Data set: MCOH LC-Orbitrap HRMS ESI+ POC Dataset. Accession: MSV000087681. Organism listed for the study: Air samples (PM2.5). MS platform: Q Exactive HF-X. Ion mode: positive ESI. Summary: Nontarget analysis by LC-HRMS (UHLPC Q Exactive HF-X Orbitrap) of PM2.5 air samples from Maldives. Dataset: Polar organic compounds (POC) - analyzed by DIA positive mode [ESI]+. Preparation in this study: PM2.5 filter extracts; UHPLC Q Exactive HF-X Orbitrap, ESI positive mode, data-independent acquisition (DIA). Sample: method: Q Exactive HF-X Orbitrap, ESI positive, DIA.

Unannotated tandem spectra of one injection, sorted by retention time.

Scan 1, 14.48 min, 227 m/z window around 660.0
• 100.1156:1.000
• 182.1543:0.498
• 210.1492:0.328
• 209.1652:0.211
• 83.0932:0.179
• 55.0546:0.168
• 111.0442:0.139
• 128.0708:0.120
• 57.0702:0.094
• 95.0900:0.089
• 81.0774:0.088
• 139.0868:0.072
• 69.0701:0.068
• 71.0857:0.067
• 101.1179:0.067
• 59.0495:0.064
• 91.0596:0.063
• 100.0793:0.061
• 67.0544:0.060
• 59.0607:0.058
• 140.0708:0.056
• 226.1917:0.056
• 183.1577:0.056
• 93.0743:0.053
• 89.0659:0.051
• 109.1014:0.047
• 107.0869:0.046
• 79.0591:0.040
• 211.1528:0.040
• 249.1577:0.040
• 110.0602:0.039
• 112.0758:0.035
• 121.1013:0.034
• 119.0857:0.034
• 227.1757:0.032
• 83.0568:0.032

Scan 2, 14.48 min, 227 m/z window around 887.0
• 425.2153:1.000
• 371.1635:0.456
• 89.0660:0.361
• 164.9210:0.341
• 95.0901:0.293
• 81.0774:0.242
• 86.1035:0.239
• 71.0858:0.238
• 426.2188:0.232
• 91.0597:0.231
• 109.1015:0.215
• 87.0502:0.198
• 107.0870:0.173
• 121.1015:0.169
• 128.9538:0.149
• 93.0744:0.147
• 792.5698:0.140
• 83.0933:0.129
• 97.0684:0.127
• 119.0859:0.119
• 135.1171:0.116
• 123.1171:0.112
• 133.1013:0.109
• 97.1048:0.108
• 105.0714:0.108
• 123.0808:0.107
• 101.0623:0.101
• 836.5961:0.099
• 133.0862:0.098
• 79.0592:0.098
• 111.0807:0.093
• 880.6232:0.089
• 372.1668:0.089
• 129.0185:0.088
• 147.1172:0.087
• 125.0964:0.083

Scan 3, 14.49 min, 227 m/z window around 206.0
• 100.1156:1.000
• 68.9973:0.618
• 111.1170:0.475
• 55.0546:0.416
• 69.0700:0.407
• 107.0505:0.288
• 57.0702:0.211
• 83.0931:0.204
• 91.0595:0.195
• 129.0184:0.180
• 81.0773:0.178
• 67.0544:0.176
• 95.0535:0.175
• 95.0900:0.172
• 111.0078:0.145
• 79.0591:0.144
• 149.0235:0.130
• 65.0388:0.118
• 109.1013:0.118
• 181.0861:0.111
• 78.9992:0.109
• 98.9877:0.109
• 53.0390:0.106
• 71.0857:0.103
• 149.0599:0.102
• 93.0742:0.086
• 139.0028:0.085
• 105.0712:0.082
• 198.2218:0.081
• 89.0658:0.080
• 107.0869:0.077
• 101.1179:0.073
• 77.0410:0.072
• 55.0182:0.069
• 123.1169:0.068
• 121.1013:0.067

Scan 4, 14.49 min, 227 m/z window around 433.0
• 185.0810:1.000
• 68.9973:0.644
• 129.0183:0.583
• 157.0133:0.538
• 55.0546:0.376
• 425.2147:0.313
• 100.1156:0.260
• 259.1542:0.155
• 111.0078:0.152
• 57.0702:0.151
• 217.0345:0.131
• 91.0595:0.128
• 139.0027:0.126
• 83.0931:0.115
• 186.0844:0.108
• 67.0544:0.091
• 81.0773:0.089
• 98.9877:0.088
• 210.1490:0.077
• 426.2182:0.070
• 213.0760:0.069
• 95.0899:0.064
• 79.0591:0.061
• 365.1938:0.061
• 87.0137:0.058
• 61.0287:0.057
• 69.0700:0.057
• 182.1542:0.052
• 105.0712:0.051
• 93.0742:0.045
• 111.0442:0.045
• 89.0658:0.040
• 71.0857:0.039
• 109.1013:0.038
• 83.0567:0.038
• 82.0727:0.037

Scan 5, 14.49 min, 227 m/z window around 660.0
• 100.1156:1.000
• 182.1543:0.493
• 210.1492:0.323
• 209.1652:0.205
• 83.0932:0.190
• 55.0546:0.157
• 111.0442:0.144
• 128.0708:0.114
• 57.0702:0.113
• 95.0900:0.088
• 71.0857:0.087
• 81.0774:0.084
• 139.0868:0.071
• 69.0701:0.070
• 59.0495:0.067
• 91.0596:0.065
• 67.0545:0.063
• 101.1179:0.062
• 89.0659:0.061
• 100.0793:0.059
• 226.1917:0.056
• 183.1577:0.055
• 140.0708:0.055
• 93.0743:0.049
• 59.0607:0.048
• 109.1014:0.047
• 249.1575:0.047
• 107.0869:0.043
• 211.1527:0.042
• 110.0602:0.038
• 133.0860:0.038
• 79.0592:0.037
• 112.0758:0.036
• 105.0713:0.033
• 121.1014:0.033
• 119.0858:0.033

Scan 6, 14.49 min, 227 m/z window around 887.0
• 425.2152:1.000
• 426.2186:0.226
• 371.1634:0.149
• 89.0660:0.133
• 164.9210:0.120
• 95.0900:0.101
• 71.0857:0.099
• 129.0185:0.091
• 86.1034:0.089
• 81.0774:0.078
• 91.0597:0.078
• 109.1015:0.075
• 403.2332:0.073
• 87.0502:0.064
• 792.5696:0.059
• 365.1942:0.055
• 121.1015:0.054
• 107.0870:0.054
• 836.5965:0.053
• 185.0813:0.052
• 128.9538:0.051
• 93.0743:0.045
• 784.5361:0.044
• 83.0932:0.044
• 427.2212:0.043
• 880.6221:0.039
• 133.0862:0.038
• 119.0858:0.038
• 135.1171:0.038
• 123.1171:0.037
• 97.0683:0.036
• 105.0714:0.036
• 101.0622:0.036
• 281.1364:0.035
• 133.1013:0.035
• 157.0135:0.035

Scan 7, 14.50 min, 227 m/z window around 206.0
• 68.9973:1.000
• 100.1156:0.853
• 55.0546:0.333
• 129.0183:0.276
• 111.1169:0.271
• 69.0700:0.232
• 111.0078:0.198
• 57.0702:0.189
• 107.0505:0.183
• 83.0931:0.178
• 91.0595:0.158
• 95.0899:0.149
• 95.0536:0.138
• 81.0773:0.126
• 67.0544:0.126
• 139.0028:0.120
• 55.0182:0.112
• 79.0591:0.111
• 149.0235:0.102
• 65.0388:0.095
• 53.0390:0.094
• 181.0861:0.084
• 78.9992:0.084
• 71.0857:0.082
• 109.1013:0.082
• 98.9876:0.081
• 93.0742:0.068
• 89.0659:0.068
• 101.1179:0.066
• 149.0598:0.065
• 107.0869:0.060
• 71.0493:0.058
• 105.0711:0.054
• 111.0442:0.051
• 97.1046:0.051
• 85.1080:0.051

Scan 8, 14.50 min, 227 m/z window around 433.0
• 185.0810:1.000
• 68.9973:0.631
• 129.0183:0.603
• 157.0133:0.552
• 425.2147:0.276
• 55.0546:0.172
• 111.0078:0.162
• 259.1542:0.156
• 139.0027:0.139
• 100.1156:0.132
• 217.0345:0.131
• 57.0702:0.113
• 186.0844:0.107
• 213.0760:0.069
• 91.0595:0.065
• 87.0137:0.064
• 426.2180:0.061
• 83.0931:0.058
• 81.0773:0.049
• 61.0287:0.047
• 365.1940:0.046
• 98.9877:0.045
• 67.0544:0.044
• 158.0167:0.043
• 95.0899:0.037
• 210.1491:0.033
• 130.0217:0.032
• 182.1543:0.029
• 79.0591:0.028
• 70.0006:0.026
• 260.1574:0.025
• 111.0443:0.023
• 93.0742:0.023
• 109.1013:0.023
• 105.0712:0.023
• 133.0861:0.022

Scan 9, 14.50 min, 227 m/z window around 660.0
• 100.1156:1.000
• 182.1542:0.495
• 210.1491:0.322
• 209.1651:0.206
• 83.0931:0.183
• 55.0546:0.164
• 57.0702:0.144
• 111.0442:0.131
• 128.0707:0.125
• 81.0773:0.102
• 71.0857:0.101
• 95.0900:0.086
• 59.0495:0.080
• 89.0659:0.079
• 139.0868:0.078
• 91.0595:0.078
• 249.1577:0.077
• 69.0701:0.072
• 67.0544:0.071
• 101.1179:0.069
• 100.0792:0.063
• 226.1916:0.062
• 140.0708:0.061
• 183.1576:0.058
• 109.1014:0.056
• 93.0742:0.054
• 107.0869:0.051
• 133.0860:0.048
• 59.0607:0.043
• 79.0591:0.042
• 110.0602:0.042
• 121.1013:0.042
• 105.0712:0.040
• 211.1527:0.040
• 112.0758:0.036
• 83.0567:0.036

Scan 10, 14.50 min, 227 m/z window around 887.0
• 425.2149:1.000
• 426.2184:0.222
• 129.0184:0.113
• 403.2332:0.100
• 89.0659:0.071
• 371.1632:0.067
• 185.0812:0.060
• 164.9209:0.059
• 71.0857:0.058
• 365.1941:0.052
• 157.0134:0.047
• 86.1034:0.045
• 95.0900:0.043
• 427.2209:0.039
• 91.0596:0.039
• 81.0774:0.037
• 281.1364:0.035
• 87.0502:0.035
• 109.1014:0.034
• 792.5689:0.031
• 784.5353:0.028
• 441.1892:0.027
• 329.1598:0.027
• 121.1014:0.027
• 128.9537:0.027
• 107.0870:0.025
• 836.5952:0.025
• 139.0028:0.024
• 404.2365:0.022
• 93.0743:0.022
• 83.0932:0.022

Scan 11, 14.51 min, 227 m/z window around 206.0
• 68.9973:1.000
• 100.1156:0.580
• 129.0183:0.303
• 111.0078:0.207
• 55.0546:0.196
• 57.0702:0.149
• 107.0505:0.145
• 139.0027:0.138
• 111.1169:0.134
• 69.0700:0.129
• 83.0931:0.120
• 95.0900:0.102
• 91.0595:0.100
• 67.0544:0.092
• 81.0773:0.091
• 55.0182:0.087
• 95.0535:0.086
• 79.0591:0.075
• 181.0860:0.064
• 149.0599:0.062
• 109.1014:0.060
• 78.9992:0.059
• 65.0388:0.059
• 149.0236:0.051
• 53.0390:0.050
• 98.9876:0.049
• 71.0856:0.048
• 53.0026:0.045
• 105.0711:0.043
• 70.0006:0.040
• 93.0742:0.039
• 101.1179:0.039
• 51.0233:0.039
• 89.0658:0.038
• 182.1905:0.037
• 59.0495:0.035

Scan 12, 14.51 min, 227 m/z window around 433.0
• 185.0810:1.000
• 129.0183:0.601
• 68.9973:0.586
• 157.0133:0.582
• 425.2146:0.247
• 259.1542:0.156
• 139.0027:0.145
• 111.0078:0.142
• 217.0345:0.128
• 55.0546:0.119
• 186.0843:0.099
• 57.0702:0.088
• 100.1156:0.080
• 213.0759:0.062
• 426.2180:0.056
• 61.0287:0.054
• 87.0137:0.052
• 365.1939:0.046
• 91.0595:0.036
• 130.0217:0.036
• 83.0931:0.035
• 158.0166:0.035
• 81.0773:0.033
• 67.0544:0.028
• 79.0591:0.025
• 98.9877:0.024
• 70.0005:0.022
• 95.0899:0.022
• 89.0658:0.021
• 210.1489:0.021
• 260.1575:0.020
• 69.0700:0.020
